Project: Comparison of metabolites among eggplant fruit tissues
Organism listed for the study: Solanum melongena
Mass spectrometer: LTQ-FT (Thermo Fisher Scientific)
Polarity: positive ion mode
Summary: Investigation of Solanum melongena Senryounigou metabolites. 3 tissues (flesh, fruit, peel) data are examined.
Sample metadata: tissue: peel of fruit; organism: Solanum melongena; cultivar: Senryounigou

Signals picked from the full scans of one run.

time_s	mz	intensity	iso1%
353	1494.599	3.7e3	-
359	378.038	2.1e3	-
366	258.105	3.4e3	-
369	446.187	4.3e3	-
370	667.230	3.1e3	-
370	162.553	2.5e3	-
370	391.284	1.4e3	-
370	360.139	1.3e3	-
373	705.185	4.2e3	-
373	649.236	4.2e3	-
373	649.249	3.7e3	-
373	649.189	3.4e3	-
373	522.202	3.4e3	-
373	505.176	2.9e3	-
373	162.552	2.2e3	-
373	543.113	9.9e2	-
375	162.556	3.3e3	-
375	162.553	2.6e3	-
377	219.027	1.7e3	-
377	204.087	1.3e3	-
381	519.182	1.0e3	-
383	1139.701	1.6e3	-
383	381.094	1.4e3	-
386	1139.613	1.6e3	-
386	190.537	1.5e3	-
386	1139.740	1.4e3	-
386	1119.727	1.3e3	-
388	381.089	4.1e3	-
388	685.239	3.5e3	-
388	723.161	3.0e3	-
388	360.155	2.8e3	-
388	360.141	2.8e3	-
388	702.283	2.6e3	-
388	702.233	2.3e3	-
388	723.233	2.1e3	-
388	343.124	1.9e3	-
388	190.538	1.5e3	-
388	376.019	9.7e2	-
388	376.024	6.1e2	-
391	1044.383	4.2e3	41
391	381.074	2.4e3	-
391	723.217	2.3e3	-
391	360.159	2.0e3	-
391	379.039	1.7e3	-
391	723.126	1.7e3	-
391	381.064	1.5e3	-
391	190.540	1.1e3	-
391	378.045	1.1e3	-
393	235.181	3.5e3	-
393	264.074	2.0e3	-
393	264.066	1.4e3	-
393	981.977	1.4e3	-
393	264.063	1.2e3	-
393	264.061	1.0e3	-
393	381.036	7.6e2	-
395	264.076	1.1e3	-
400	193.071	3.2e3	-
400	540.612	1.9e3	88
403	624.199	4.1e3	-
403	193.071	3.9e3	-
403	645.130	3.3e3	-
406	404.108	1.8e3	-
406	810.963	7.9e2	-
406	645.144	6.3e2	-
408	235.177	8.7e2	-
411	235.180	4.1e3	-
414	1102.749	2.5e3	-
414	609.229	2.4e3	-
414	146.117	2.2e3	-
416	624.235	4.3e3	-
416	645.167	2.6e3	-
416	638.231	2.3e3	-
426	245.077	2.9e3	-
426	381.079	9.7e2	-
429	284.099	3.2e3	-
429	1142.661	9.2e2	-
429	379.029	5.9e2	-
432	306.101	9.7e2	-
432	376.019	9.0e2	-
432	235.175	8.7e2	-
435	376.044	1.5e3	-
435	1102.787	1.2e3	-
435	249.206	1.1e3	-
435	1101.535	9.4e2	-
435	230.994	6.3e2	-
437	423.017	2.0e3	-
437	906.931	1.7e3	-
437	1101.745	1.6e3	-
437	230.992	1.1e3	-
437	376.024	1.1e3	-
437	1104.710	6.7e2	-
437	382.029	5.7e2	-
440	1103.753	5.8e2	-
443	378.025	1.8e3	-
443	380.022	6.9e2	-
446	376.028	2.1e3	-
446	378.016	1.1e3	-
446	188.016	6.3e2	-
446	1118.595	4.2e2	-
446	380.013	4.0e2	-
